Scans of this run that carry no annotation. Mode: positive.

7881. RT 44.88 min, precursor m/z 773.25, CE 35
    peak 447.22 / 97
    peak 465.19 / 50
    peak 473.12 / 53
    peak 489.17 / 53
    peak 557.33 / 26
    peak 559.19 / 29
    peak 575.19 / 36
    peak 577.27 / 46
    peak 593.09 / 33
    peak 611.25 / 46
    peak 627.02 / 98
    peak 689.72 / 23
    peak 695.55 / 71
    peak 755.22 / 100

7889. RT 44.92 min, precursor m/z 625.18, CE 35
    peak 317.09 / 100
    peak 479.00 / 18

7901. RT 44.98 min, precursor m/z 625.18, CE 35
    peak 317.12 / 100
    peak 479.00 / 18

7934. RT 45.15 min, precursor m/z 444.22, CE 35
    peak 133.17 / 10
    peak 199.34 / 9
    peak 212.97 / 15
    peak 250.99 / 16
    peak 264.91 / 77
    peak 316.16 / 10
    peak 356.46 / 10
    peak 364.83 / 22
    peak 386.32 / 20
    peak 396.05 / 18
    peak 402.17 / 9
    peak 415.09 / 16
    peak 426.25 / 100
    peak 427.07 / 16

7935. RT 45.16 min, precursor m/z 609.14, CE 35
    peak 303.07 / 100
    peak 345.09 / 6
    peak 591.14 / 8

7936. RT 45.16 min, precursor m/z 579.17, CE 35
    peak 271.13 / 14
    peak 433.08 / 100

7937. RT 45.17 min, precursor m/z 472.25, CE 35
    peak 187.10 / 5
    peak 201.19 / 6
    peak 229.11 / 20
    peak 247.02 / 100
    peak 264.86 / 68

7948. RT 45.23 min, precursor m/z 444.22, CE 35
    peak 178.24 / 12
    peak 231.33 / 13
    peak 232.23 / 12
    peak 246.91 / 66
    peak 263.94 / 11
    peak 265.01 / 100
    peak 282.31 / 13
    peak 299.25 / 16
    peak 300.16 / 15
    peak 312.11 / 11
    peak 313.16 / 29
    peak 370.12 / 13
    peak 415.29 / 18
    peak 426.50 / 57

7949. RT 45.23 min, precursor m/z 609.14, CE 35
    peak 303.08 / 100
    peak 345.15 / 6
    peak 591.24 / 8

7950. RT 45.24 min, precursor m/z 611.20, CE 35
    peak 303.06 / 100
    peak 304.08 / 61
    peak 305.09 / 62
    peak 345.18 / 8
    peak 346.14 / 4
    peak 347.17 / 7
    peak 430.98 / 5
    peak 447.21 / 10
    peak 449.08 / 14
    peak 465.10 / 27
    peak 557.05 / 5
    peak 575.34 / 12
    peak 592.65 / 9
    peak 593.31 / 22

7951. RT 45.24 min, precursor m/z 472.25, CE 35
    peak 187.15 / 4
    peak 201.13 / 5
    peak 229.12 / 19
    peak 247.04 / 100
    peak 264.89 / 70

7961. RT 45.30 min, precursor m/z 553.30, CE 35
    peak 182.03 / 8
    peak 204.08 / 4
    peak 232.12 / 12
    peak 233.18 / 9
    peak 259.16 / 45
    peak 295.15 / 10
    peak 321.15 / 7
    peak 372.23 / 49
    peak 383.29 / 13
    peak 440.22 / 24
    peak 468.23 / 65
    peak 508.37 / 7
    peak 525.31 / 4
    peak 536.16 / 100

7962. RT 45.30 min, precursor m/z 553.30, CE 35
    peak 182.07 / 13
    peak 232.07 / 23
    peak 233.16 / 17
    peak 259.08 / 74
    peak 295.07 / 14
    peak 372.23 / 92
    peak 373.30 / 27
    peak 383.31 / 17
    peak 440.18 / 20
    peak 441.16 / 14
    peak 468.27 / 72
    peak 469.25 / 41
    peak 536.25 / 100
    peak 537.30 / 65

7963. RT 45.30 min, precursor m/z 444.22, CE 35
    peak 246.98 / 26
    peak 264.97 / 100
    peak 389.33 / 6
    peak 425.53 / 10
    peak 426.56 / 83
    peak 427.51 / 3

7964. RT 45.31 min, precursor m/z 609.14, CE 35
    peak 303.07 / 100
    peak 345.07 / 6
    peak 591.13 / 8

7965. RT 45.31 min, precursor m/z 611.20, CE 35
    peak 303.09 / 100
    peak 304.08 / 88
    peak 305.18 / 51
    peak 345.13 / 13
    peak 346.05 / 10
    peak 430.99 / 7
    peak 447.02 / 21
    peak 449.08 / 35
    peak 465.11 / 33
    peak 489.39 / 6
    peak 557.03 / 5
    peak 575.13 / 18
    peak 592.14 / 24
    peak 593.14 / 29

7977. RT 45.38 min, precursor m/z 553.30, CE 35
    peak 182.03 / 9
    peak 204.08 / 4
    peak 232.13 / 9
    peak 233.16 / 7
    peak 259.11 / 40
    peak 295.18 / 11
    peak 321.17 / 5
    peak 372.27 / 45
    peak 383.28 / 8
    peak 440.17 / 22
    peak 468.25 / 68
    peak 508.35 / 6
    peak 525.47 / 4
    peak 536.21 / 100

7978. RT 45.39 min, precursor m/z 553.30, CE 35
    peak 181.97 / 15
    peak 232.01 / 19
    peak 233.09 / 15
    peak 259.09 / 62
    peak 260.12 / 14
    peak 372.15 / 79
    peak 373.26 / 17
    peak 383.34 / 15
    peak 440.19 / 25
    peak 468.20 / 71
    peak 469.29 / 29
    peak 535.59 / 12
    peak 536.32 / 100
    peak 537.30 / 42

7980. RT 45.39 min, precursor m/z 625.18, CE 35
    peak 317.12 / 30
    peak 463.07 / 6
    peak 479.06 / 100

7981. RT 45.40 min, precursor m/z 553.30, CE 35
    peak 232.09 / 15
    peak 233.02 / 25
    peak 259.17 / 41
    peak 260.22 / 39
    peak 372.18 / 38
    peak 373.21 / 68
    peak 384.29 / 16
    peak 441.16 / 27
    peak 468.33 / 17
    peak 469.27 / 73
    peak 470.29 / 29
    peak 536.70 / 20
    peak 537.32 / 100
    peak 538.24 / 65

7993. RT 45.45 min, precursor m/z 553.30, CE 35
    peak 182.10 / 8
    peak 204.05 / 5
    peak 232.03 / 10
    peak 233.15 / 10
    peak 259.08 / 39
    peak 287.07 / 4
    peak 295.18 / 8
    peak 321.00 / 6
    peak 372.28 / 49
    peak 383.17 / 10
    peak 440.23 / 23
    peak 468.30 / 77
    peak 508.35 / 7
    peak 536.15 / 100

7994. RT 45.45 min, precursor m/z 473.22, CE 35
    peak 186.91 / 8
    peak 341.17 / 12
    peak 367.29 / 14
    peak 369.29 / 42
    peak 385.23 / 7
    peak 393.32 / 9
    peak 409.21 / 13
    peak 411.18 / 32
    peak 413.22 / 36
    peak 419.28 / 6
    peak 427.16 / 100
    peak 429.33 / 16
    peak 437.15 / 29
    peak 455.24 / 45

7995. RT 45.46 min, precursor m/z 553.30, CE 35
    peak 182.04 / 12
    peak 232.09 / 19
    peak 233.20 / 13
    peak 259.10 / 54
    peak 295.23 / 10
    peak 372.16 / 66
    peak 373.22 / 19
    peak 383.26 / 10
    peak 440.21 / 22
    peak 441.30 / 9
    peak 468.26 / 59
    peak 469.31 / 27
    peak 536.17 / 100
    peak 537.25 / 45

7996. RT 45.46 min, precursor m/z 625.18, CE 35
    peak 317.10 / 28
    peak 463.16 / 6
    peak 479.10 / 100

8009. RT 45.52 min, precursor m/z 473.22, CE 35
    peak 187.08 / 10
    peak 341.20 / 10
    peak 367.22 / 10
    peak 369.27 / 46
    peak 377.09 / 7
    peak 385.23 / 7
    peak 393.23 / 11
    peak 409.25 / 12
    peak 411.16 / 31
    peak 413.12 / 26
    peak 427.23 / 100
    peak 429.22 / 21
    peak 437.21 / 28
    peak 455.25 / 41

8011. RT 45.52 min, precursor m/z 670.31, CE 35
    peak 367.23 / 3
    peak 369.16 / 6
    peak 377.24 / 4
    peak 411.28 / 7
    peak 413.18 / 8
    peak 427.18 / 15
    peak 429.24 / 10
    peak 437.18 / 6
    peak 455.13 / 7
    peak 473.17 / 100

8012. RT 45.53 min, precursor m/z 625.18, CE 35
    peak 317.10 / 26
    peak 463.09 / 6
    peak 479.10 / 100

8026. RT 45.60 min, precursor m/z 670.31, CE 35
    peak 367.28 / 3
    peak 369.20 / 5
    peak 377.15 / 4
    peak 411.18 / 7
    peak 413.11 / 7
    peak 427.16 / 16
    peak 429.17 / 10
    peak 437.19 / 5
    peak 455.18 / 8
    peak 473.17 / 100

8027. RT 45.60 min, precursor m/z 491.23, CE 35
    peak 329.20 / 5
    peak 385.17 / 4
    peak 393.39 / 5
    peak 413.31 / 4
    peak 419.39 / 6
    peak 429.31 / 4
    peak 430.61 / 3
    peak 431.26 / 22
    peak 445.18 / 4
    peak 455.24 / 30
    peak 473.26 / 100

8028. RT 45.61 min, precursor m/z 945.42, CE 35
    peak 295.20 / 55
    peak 392.74 / 100
    peak 434.41 / 85
    peak 553.35 / 57
    peak 569.38 / 64
    peak 582.39 / 65
    peak 620.64 / 73
    peak 635.67 / 50
    peak 668.38 / 95
    peak 729.75 / 89
    peak 767.08 / 86
    peak 883.01 / 75
    peak 900.74 / 53
    peak 901.62 / 64

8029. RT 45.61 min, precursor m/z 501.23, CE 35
    peak 177.03 / 18
    peak 217.20 / 4
    peak 235.11 / 100
    peak 253.14 / 11
    peak 426.13 / 13
    peak 465.01 / 4
    peak 483.09 / 26

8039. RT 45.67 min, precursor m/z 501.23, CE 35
    peak 177.06 / 21
    peak 230.96 / 4
    peak 235.16 / 100
    peak 253.25 / 10
    peak 426.08 / 6
    peak 464.82 / 5
    peak 483.10 / 24

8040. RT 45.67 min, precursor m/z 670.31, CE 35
    peak 367.26 / 3
    peak 369.29 / 7
    peak 377.25 / 4
    peak 409.28 / 4
    peak 411.26 / 8
    peak 413.12 / 7
    peak 427.27 / 13
    peak 429.34 / 11
    peak 437.25 / 5
    peak 455.19 / 9
    peak 473.17 / 100
    peak 491.16 / 3

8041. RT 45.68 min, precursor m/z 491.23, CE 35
    peak 312.18 / 4
    peak 329.12 / 100
    peak 411.20 / 4
    peak 431.03 / 15
    peak 445.18 / 8
    peak 455.27 / 21
    peak 473.16 / 72

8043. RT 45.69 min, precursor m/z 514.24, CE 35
    peak 188.18 / 41
    peak 205.00 / 58
    peak 353.39 / 47
    peak 369.20 / 73
    peak 374.63 / 47
    peak 424.15 / 54
    peak 425.25 / 76
    peak 428.07 / 88
    peak 466.52 / 100
    peak 467.32 / 67
    peak 470.22 / 72
    peak 496.25 / 66
    peak 497.27 / 82
    peak 505.03 / 50

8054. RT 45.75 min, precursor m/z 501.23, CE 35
    peak 177.12 / 20
    peak 235.11 / 100
    peak 253.13 / 9
    peak 426.18 / 4
    peak 465.07 / 4
    peak 483.05 / 30

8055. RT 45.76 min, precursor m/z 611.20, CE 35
    peak 302.81 / 31
    peak 304.06 / 11
    peak 353.48 / 9
    peak 432.33 / 14
    peak 449.40 / 30
    peak 450.21 / 21
    peak 465.29 / 11
    peak 466.10 / 100
    peak 490.07 / 25
    peak 536.47 / 12
    peak 540.19 / 14
    peak 576.22 / 33
    peak 593.87 / 15
    peak 594.48 / 15

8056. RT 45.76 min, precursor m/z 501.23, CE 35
    peak 176.99 / 23
    peak 178.08 / 18
    peak 235.11 / 42
    peak 236.14 / 100
    peak 253.18 / 9
    peak 254.26 / 14
    peak 427.11 / 6
    peak 465.95 / 8
    peak 484.16 / 44
    peak 485.15 / 4

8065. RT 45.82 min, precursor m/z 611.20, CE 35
    peak 303.10 / 58
    peak 345.19 / 22
    peak 369.13 / 11
    peak 411.17 / 5
    peak 413.16 / 20
    peak 431.07 / 27
    peak 447.18 / 75
    peak 449.07 / 100
    peak 465.01 / 77
    peak 489.19 / 23
    peak 491.02 / 8
    peak 557.24 / 23
    peak 575.19 / 71
    peak 593.05 / 54

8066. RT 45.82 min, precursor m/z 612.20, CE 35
    peak 303.07 / 58
    peak 304.17 / 22
    peak 431.03 / 29
    peak 432.21 / 21
    peak 447.15 / 63
    peak 448.18 / 67
    peak 449.15 / 100
    peak 450.13 / 61
    peak 465.04 / 71
    peak 466.03 / 39
    peak 575.14 / 46
    peak 576.13 / 20
    peak 593.03 / 34
    peak 594.28 / 22

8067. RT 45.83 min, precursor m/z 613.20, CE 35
    peak 303.10 / 17
    peak 305.08 / 34
    peak 432.21 / 17
    peak 447.21 / 19
    peak 448.37 / 28
    peak 449.11 / 100
    peak 450.22 / 34
    peak 451.20 / 79
    peak 465.24 / 20
    peak 466.74 / 80
    peak 491.23 / 29
    peak 559.05 / 25
    peak 577.06 / 59
    peak 595.03 / 50

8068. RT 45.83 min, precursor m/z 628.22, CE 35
    peak 319.15 / 59
    peak 320.41 / 37
    peak 413.24 / 23
    peak 445.10 / 18
    peak 463.10 / 19
    peak 480.14 / 63
    peak 481.21 / 57
    peak 482.17 / 100
    peak 542.50 / 17
    peak 560.29 / 17
    peak 584.64 / 24
    peak 609.75 / 36
    peak 611.21 / 92
    peak 613.24 / 78

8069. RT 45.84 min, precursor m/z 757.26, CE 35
    peak 412.92 / 23
    peak 431.09 / 14
    peak 448.97 / 30
    peak 473.22 / 45
    peak 490.97 / 46
    peak 541.06 / 41
    peak 557.23 / 29
    peak 559.15 / 79
    peak 575.13 / 32
    peak 576.59 / 26
    peak 593.06 / 28
    peak 594.91 / 18
    peak 721.14 / 26
    peak 738.96 / 100

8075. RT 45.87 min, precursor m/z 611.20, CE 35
    peak 303.17 / 50
    peak 345.15 / 18
    peak 369.24 / 8
    peak 413.16 / 18
    peak 431.15 / 28
    peak 447.09 / 54
    peak 449.06 / 100
    peak 465.00 / 62
    peak 472.99 / 6
    peak 489.14 / 16
    peak 491.00 / 7
    peak 557.05 / 24
    peak 575.17 / 63
    peak 592.97 / 51

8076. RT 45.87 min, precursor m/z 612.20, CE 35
    peak 303.14 / 46
    peak 345.06 / 23
    peak 413.19 / 14
    peak 431.05 / 30
    peak 447.09 / 64
    peak 449.05 / 100
    peak 464.99 / 74
    peak 473.24 / 7
    peak 489.18 / 20
    peak 490.89 / 15
    peak 539.18 / 7
    peak 557.22 / 17
    peak 575.15 / 61
    peak 593.00 / 44

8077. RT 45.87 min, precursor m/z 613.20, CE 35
    peak 303.07 / 17
    peak 305.11 / 26
    peak 433.07 / 29
    peak 447.13 / 18
    peak 448.21 / 40
    peak 449.17 / 100
    peak 450.12 / 25
    peak 451.11 / 64
    peak 466.28 / 40
    peak 467.20 / 33
    peak 491.11 / 29
    peak 559.09 / 49
    peak 577.30 / 23
    peak 595.07 / 42

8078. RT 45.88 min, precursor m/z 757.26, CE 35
    peak 448.97 / 64
    peak 473.11 / 85
    peak 489.14 / 27
    peak 490.96 / 74
    peak 541.08 / 87
    peak 557.08 / 30
    peak 559.19 / 100
    peak 575.12 / 43
    peak 577.02 / 55
    peak 592.95 / 32
    peak 595.25 / 25
    peak 703.00 / 26
    peak 721.11 / 53
    peak 738.96 / 82

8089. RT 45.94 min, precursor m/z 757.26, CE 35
    peak 449.06 / 41
    peak 455.10 / 19
    peak 473.00 / 63
    peak 491.06 / 60
    peak 541.10 / 78
    peak 557.09 / 17
    peak 559.19 / 100
    peak 575.12 / 22
    peak 576.86 / 78
    peak 595.10 / 32
    peak 635.15 / 21
    peak 637.00 / 17
    peak 721.01 / 32
    peak 739.09 / 68

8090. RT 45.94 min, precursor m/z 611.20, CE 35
    peak 303.20 / 18
    peak 345.03 / 18
    peak 347.05 / 13
    peak 431.72 / 38
    peak 449.14 / 100
    peak 450.08 / 51
    peak 451.20 / 77
    peak 465.98 / 27
    peak 467.16 / 49
    peak 489.25 / 23
    peak 492.95 / 15
    peak 558.94 / 28
    peak 576.89 / 28
    peak 595.05 / 24

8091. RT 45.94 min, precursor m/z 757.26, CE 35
    peak 449.07 / 62
    peak 473.05 / 56
    peak 490.98 / 48
    peak 541.07 / 63
    peak 557.11 / 24
    peak 559.05 / 100
    peak 575.15 / 40
    peak 577.15 / 53
    peak 592.99 / 26
    peak 595.05 / 45
    peak 636.89 / 21
    peak 703.02 / 22
    peak 721.07 / 41
    peak 738.97 / 64

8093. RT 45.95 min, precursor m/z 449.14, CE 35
    peak 194.96 / 5
    peak 219.05 / 3
    peak 263.10 / 16
    peak 281.07 / 6
    peak 303.07 / 10
    peak 327.19 / 4
    peak 345.19 / 20
    peak 369.20 / 27
    peak 395.15 / 5
    peak 413.11 / 92
    peak 431.08 / 100

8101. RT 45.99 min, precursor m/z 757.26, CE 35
    peak 449.18 / 57
    peak 473.12 / 67
    peak 474.13 / 100
    peak 491.08 / 53
    peak 541.09 / 64
    peak 541.99 / 74
    peak 558.33 / 57
    peak 559.30 / 89
    peak 560.22 / 60
    peak 578.26 / 88
    peak 636.25 / 48
    peak 721.04 / 64
    peak 739.30 / 67
    peak 740.03 / 68

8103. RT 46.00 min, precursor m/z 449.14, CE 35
    peak 194.86 / 6
    peak 219.07 / 4
    peak 263.14 / 16
    peak 281.01 / 7
    peak 303.14 / 7
    peak 327.19 / 5
    peak 345.12 / 19
    peak 369.21 / 29
    peak 395.14 / 5
    peak 413.23 / 87
    peak 431.09 / 100

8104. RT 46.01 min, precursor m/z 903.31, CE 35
    peak 675.78 / 29
    peak 789.49 / 19
    peak 802.41 / 100

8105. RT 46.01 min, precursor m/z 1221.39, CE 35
    peak 542.28 / 6
    peak 543.17 / 10
    peak 646.31 / 7
    peak 653.86 / 4
    peak 767.02 / 5
    peak 778.01 / 7
    peak 858.18 / 7
    peak 878.11 / 19
    peak 890.28 / 6
    peak 978.09 / 20
    peak 990.08 / 59
    peak 1089.98 / 100
    peak 1090.71 / 12

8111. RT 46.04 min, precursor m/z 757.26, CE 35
    peak 249.16 / 34
    peak 449.31 / 29
    peak 450.08 / 69
    peak 456.23 / 46
    peak 467.79 / 27
    peak 473.16 / 49
    peak 474.24 / 41
    peak 490.89 / 64
    peak 542.01 / 49
    peak 576.80 / 100
    peak 611.13 / 35
    peak 620.03 / 47
    peak 625.61 / 28
    peak 740.04 / 94

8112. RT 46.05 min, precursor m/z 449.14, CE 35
    peak 195.02 / 5
    peak 219.09 / 4
    peak 263.07 / 14
    peak 281.14 / 8
    peak 303.16 / 7
    peak 315.22 / 4
    peak 327.12 / 5
    peak 345.16 / 19
    peak 369.21 / 29
    peak 395.22 / 5
    peak 413.11 / 100
    peak 431.10 / 97

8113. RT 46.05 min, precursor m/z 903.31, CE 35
    peak 460.19 / 58
    peak 522.53 / 44
    peak 647.56 / 20
    peak 687.11 / 42
    peak 761.69 / 100
    peak 876.10 / 35

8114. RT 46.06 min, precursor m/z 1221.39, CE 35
    peak 556.70 / 7
    peak 666.57 / 4
    peak 746.10 / 10
    peak 766.20 / 20
    peak 778.15 / 23
    peak 866.00 / 5
    peak 878.03 / 12
    peak 879.14 / 9
    peak 890.07 / 22
    peak 978.12 / 18
    peak 979.10 / 11
    peak 990.09 / 58
    peak 1089.96 / 100
    peak 1221.56 / 5

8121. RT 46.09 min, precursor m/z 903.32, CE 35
    peak 544.41 / 25
    peak 676.46 / 49
    peak 859.41 / 26
    peak 875.49 / 100
    peak 885.41 / 41
    peak 886.52 / 47

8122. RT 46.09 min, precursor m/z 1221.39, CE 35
    peak 633.01 / 6
    peak 766.07 / 7
    peak 777.90 / 8
    peak 857.94 / 5
    peak 866.21 / 24
    peak 878.20 / 23
    peak 889.99 / 6
    peak 937.75 / 6
    peak 970.43 / 5
    peak 977.91 / 30
    peak 986.23 / 6
    peak 990.11 / 79
    peak 1069.82 / 5
    peak 1090.08 / 100

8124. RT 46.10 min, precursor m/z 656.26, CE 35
    peak 303.19 / 14
    peak 345.14 / 3
    peak 431.14 / 4
    peak 447.20 / 3
    peak 449.05 / 47
    peak 464.98 / 6
    peak 575.12 / 4
    peak 593.09 / 3
    peak 610.91 / 100

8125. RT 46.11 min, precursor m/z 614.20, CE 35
    peak 307.46 / 100
    peak 308.40 / 23
    peak 333.38 / 18
    peak 390.39 / 10
    peak 433.27 / 15
    peak 450.43 / 10
    peak 451.98 / 23
    peak 467.38 / 11
    peak 492.16 / 11
    peak 497.50 / 11
    peak 560.07 / 12
    peak 571.78 / 11
    peak 583.36 / 10
    peak 596.17 / 52

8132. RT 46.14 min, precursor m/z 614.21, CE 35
    peak 272.13 / 48
    peak 306.32 / 43
    peak 307.12 / 100
    peak 308.27 / 40
    peak 341.23 / 57
    peak 450.06 / 23
    peak 467.95 / 30
    peak 486.96 / 31
    peak 492.41 / 22
    peak 503.08 / 47
    peak 511.61 / 37
    peak 571.45 / 61
    peak 596.47 / 66
    peak 599.40 / 23

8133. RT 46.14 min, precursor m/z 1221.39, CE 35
    peak 778.11 / 9
    peak 779.09 / 6
    peak 866.02 / 9
    peak 878.23 / 27
    peak 890.20 / 17
    peak 891.25 / 6
    peak 978.09 / 19
    peak 979.13 / 5
    peak 989.71 / 15
    peak 990.45 / 16
    peak 991.26 / 9
    peak 1069.94 / 7
    peak 1090.08 / 100
    peak 1091.13 / 17

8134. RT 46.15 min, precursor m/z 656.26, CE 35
    peak 303.18 / 14
    peak 431.07 / 4
    peak 449.13 / 45
    peak 465.01 / 6
    peak 575.12 / 3
    peak 592.98 / 4
    peak 610.95 / 100

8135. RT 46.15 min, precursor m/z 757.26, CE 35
    peak 474.09 / 35
    peak 475.07 / 38
    peak 491.17 / 31
    peak 493.08 / 25
    peak 543.27 / 82
    peak 558.17 / 30
    peak 561.19 / 58
    peak 578.08 / 36
    peak 579.12 / 31
    peak 613.11 / 28
    peak 636.15 / 22
    peak 722.93 / 42
    peak 740.36 / 40
    peak 741.09 / 100

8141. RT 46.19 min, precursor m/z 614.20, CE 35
    peak 327.19 / 54
    peak 356.03 / 72
    peak 388.28 / 100
    peak 433.04 / 38
    peak 448.28 / 77
    peak 449.85 / 37
    peak 451.29 / 65
    peak 464.13 / 84
    peak 492.09 / 55
    peak 568.34 / 64
    peak 595.47 / 67
    peak 596.25 / 90
    peak 598.02 / 61
    peak 614.13 / 48

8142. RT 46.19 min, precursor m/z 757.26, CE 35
    peak 448.58 / 35
    peak 473.48 / 38
    peak 475.08 / 37
    peak 493.09 / 33
    peak 542.11 / 40
    peak 543.09 / 51
    peak 558.52 / 28
    peak 561.04 / 29
    peak 578.11 / 28
    peak 579.35 / 42
    peak 594.21 / 27
    peak 596.92 / 46
    peak 640.31 / 27
    peak 741.10 / 100

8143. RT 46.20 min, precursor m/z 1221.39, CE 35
    peak 745.91 / 6
    peak 765.97 / 5
    peak 778.04 / 17
    peak 878.19 / 13
    peak 878.94 / 13
    peak 889.97 / 27
    peak 890.80 / 5
    peak 958.13 / 7
    peak 978.08 / 21
    peak 978.86 / 5
    peak 990.08 / 81
    peak 991.09 / 5
    peak 1090.04 / 100
    peak 1090.98 / 28

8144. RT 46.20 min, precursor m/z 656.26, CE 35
    peak 303.14 / 19
    peak 431.19 / 4
    peak 449.08 / 64
    peak 464.88 / 8
    peak 610.92 / 100

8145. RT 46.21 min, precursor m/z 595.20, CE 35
    peak 194.97 / 20
    peak 245.05 / 9
    peak 263.04 / 16
    peak 280.86 / 8
    peak 345.26 / 9
    peak 368.96 / 14
    peak 390.98 / 14
    peak 413.18 / 46
    peak 431.05 / 95
    peak 449.19 / 100
    peak 473.12 / 21
    peak 541.26 / 92
    peak 559.09 / 39
    peak 576.95 / 35

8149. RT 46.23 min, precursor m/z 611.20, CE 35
    peak 303.20 / 55
    peak 345.13 / 24
    peak 369.14 / 8
    peak 413.13 / 19
    peak 431.11 / 30
    peak 447.18 / 61
    peak 449.05 / 100
    peak 465.01 / 61
    peak 489.11 / 19
    peak 490.89 / 10
    peak 539.24 / 8
    peak 557.18 / 24
    peak 575.06 / 59
    peak 592.97 / 48

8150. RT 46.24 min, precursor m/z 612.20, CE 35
    peak 303.21 / 48
    peak 345.17 / 22
    peak 369.16 / 6
    peak 413.13 / 9
    peak 429.04 / 5
    peak 431.09 / 18
    peak 447.07 / 59
    peak 449.07 / 100
    peak 464.98 / 65
    peak 489.17 / 21
    peak 491.13 / 11
    peak 557.14 / 16
    peak 575.07 / 55
    peak 593.02 / 34

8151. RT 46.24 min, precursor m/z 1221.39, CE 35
    peak 520.85 / 5
    peak 665.97 / 4
    peak 766.02 / 10
    peak 778.17 / 9
    peak 866.09 / 8
    peak 878.04 / 10
    peak 890.05 / 18
    peak 978.20 / 23
    peak 978.97 / 4
    peak 989.90 / 40
    peak 991.01 / 7
    peak 998.86 / 4
    peak 1089.94 / 100
    peak 1091.09 / 27

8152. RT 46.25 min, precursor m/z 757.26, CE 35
    peak 280.73 / 25
    peak 433.25 / 14
    peak 475.23 / 16
    peak 497.63 / 17
    peak 541.30 / 31
    peak 561.40 / 23
    peak 596.21 / 13
    peak 611.26 / 24
    peak 639.00 / 16
    peak 681.28 / 36
    peak 685.89 / 23
    peak 708.53 / 13
    peak 731.78 / 14
    peak 741.55 / 100

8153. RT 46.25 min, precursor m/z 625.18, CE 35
    peak 317.06 / 29
    peak 463.10 / 7
    peak 479.04 / 100

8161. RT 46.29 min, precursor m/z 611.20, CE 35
    peak 303.07 / 55
    peak 345.09 / 18
    peak 369.09 / 9
    peak 413.11 / 16
    peak 431.11 / 28
    peak 447.14 / 56
    peak 449.07 / 100
    peak 465.00 / 63
    peak 489.13 / 19
    peak 491.08 / 6
    peak 539.19 / 6
    peak 557.15 / 20
    peak 575.11 / 60
    peak 593.03 / 45

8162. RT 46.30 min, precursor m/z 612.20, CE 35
    peak 303.09 / 45
    peak 345.19 / 22
    peak 369.15 / 6
    peak 413.12 / 10
    peak 431.14 / 21
    peak 447.06 / 58
    peak 449.05 / 100
    peak 465.06 / 69
    peak 489.14 / 22
    peak 491.06 / 8
    peak 539.13 / 5
    peak 557.14 / 16
    peak 575.06 / 45
    peak 592.93 / 33

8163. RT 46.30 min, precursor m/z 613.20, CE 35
    peak 303.04 / 22
    peak 304.16 / 33
    peak 305.16 / 51
    peak 433.28 / 29
    peak 447.13 / 21
    peak 449.15 / 100
    peak 450.13 / 27
    peak 451.01 / 53
    peak 466.93 / 68
    peak 491.04 / 50
    peak 541.17 / 21
    peak 559.13 / 20
    peak 577.08 / 40
    peak 595.08 / 57

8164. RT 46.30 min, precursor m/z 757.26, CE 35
    peak 431.09 / 24
    peak 449.12 / 60
    peak 473.12 / 53
    peak 489.12 / 23
    peak 490.98 / 45
    peak 541.15 / 87
    peak 557.01 / 33
    peak 559.11 / 100
    peak 575.07 / 38
    peak 576.94 / 50
    peak 592.95 / 24
    peak 594.98 / 55
    peak 721.30 / 24
    peak 738.83 / 86

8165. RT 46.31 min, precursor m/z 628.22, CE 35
    peak 318.20 / 19
    peak 397.37 / 23
    peak 463.37 / 21
    peak 465.89 / 27
    peak 479.07 / 17
    peak 480.07 / 22
    peak 481.25 / 26
    peak 482.10 / 100
    peak 491.28 / 30
    peak 595.24 / 19
    peak 596.17 / 30
    peak 610.59 / 31
    peak 611.33 / 83
    peak 613.29 / 52

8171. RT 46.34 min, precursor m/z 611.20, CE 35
    peak 303.11 / 56
    peak 345.15 / 16
    peak 369.13 / 9
    peak 413.17 / 17
    peak 431.05 / 28
    peak 447.07 / 57
    peak 449.09 / 100
    peak 464.97 / 58
    peak 489.06 / 15
    peak 491.09 / 9
    peak 538.99 / 6
    peak 557.18 / 20
    peak 575.16 / 58
    peak 593.15 / 32

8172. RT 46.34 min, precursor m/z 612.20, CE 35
    peak 303.14 / 54
    peak 345.10 / 21
    peak 413.11 / 13
    peak 431.06 / 28
    peak 447.07 / 56
    peak 449.05 / 100
    peak 464.99 / 79
    peak 473.20 / 5
    peak 489.16 / 20
    peak 491.04 / 10
    peak 539.17 / 5
    peak 557.12 / 20
    peak 575.14 / 55
    peak 592.93 / 42

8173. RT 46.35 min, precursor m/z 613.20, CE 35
    peak 304.06 / 25
    peak 305.10 / 39
    peak 346.88 / 23
    peak 415.09 / 22
    peak 432.92 / 48
    peak 448.01 / 25
    peak 448.94 / 75
    peak 450.09 / 35
    peak 451.13 / 100
    peak 465.11 / 30
    peak 467.00 / 64
    peak 559.18 / 26
    peak 577.10 / 59
    peak 594.97 / 74

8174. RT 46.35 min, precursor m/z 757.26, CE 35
    peak 449.07 / 54
    peak 473.05 / 86
    peak 489.19 / 30
    peak 490.87 / 68
    peak 541.15 / 65
    peak 557.16 / 26
    peak 559.15 / 82
    peak 574.96 / 32
    peak 577.00 / 53
    peak 592.82 / 33
    peak 594.89 / 49
    peak 720.37 / 25
    peak 721.14 / 25
    peak 738.84 / 100

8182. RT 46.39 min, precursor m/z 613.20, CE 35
    peak 303.27 / 24
    peak 305.04 / 25
    peak 432.28 / 15
    peak 449.09 / 69
    peak 450.00 / 26
    peak 451.01 / 100
    peak 466.23 / 23
    peak 467.08 / 45
    peak 491.04 / 16
    peak 492.94 / 17
    peak 559.11 / 42
    peak 569.48 / 19
    peak 576.89 / 49
    peak 595.12 / 77

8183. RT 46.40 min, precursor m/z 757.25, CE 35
    peak 411.15 / 29
    peak 448.96 / 70
    peak 473.08 / 55
    peak 489.10 / 43
    peak 491.02 / 63
    peak 540.99 / 100
    peak 557.09 / 41
    peak 559.00 / 85
    peak 575.22 / 31
    peak 635.03 / 28
    peak 713.26 / 33
    peak 720.94 / 43
    peak 738.13 / 75
    peak 739.13 / 61

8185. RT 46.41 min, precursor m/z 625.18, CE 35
    peak 317.10 / 31
    peak 463.04 / 8
    peak 479.03 / 100

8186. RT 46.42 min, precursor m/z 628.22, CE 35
    peak 201.11 / 11
    peak 228.82 / 16
    peak 343.34 / 15
    peak 462.47 / 11
    peak 491.05 / 33
    peak 505.23 / 34
    peak 542.43 / 17
    peak 583.54 / 15
    peak 584.28 / 18
    peak 592.55 / 14
    peak 596.14 / 15
    peak 609.31 / 19
    peak 611.18 / 100
    peak 613.45 / 20

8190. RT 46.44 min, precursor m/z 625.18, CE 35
    peak 317.10 / 30
    peak 445.19 / 4
    peak 463.34 / 6
    peak 479.13 / 100

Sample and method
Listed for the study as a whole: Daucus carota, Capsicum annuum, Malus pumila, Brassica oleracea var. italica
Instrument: LTQ-FT (Thermo Fisher Scientific)
Sample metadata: organism: Citrus unshiu; tissue: peeled fruit; isolate: KDRI2022_SE62_KP010
Title: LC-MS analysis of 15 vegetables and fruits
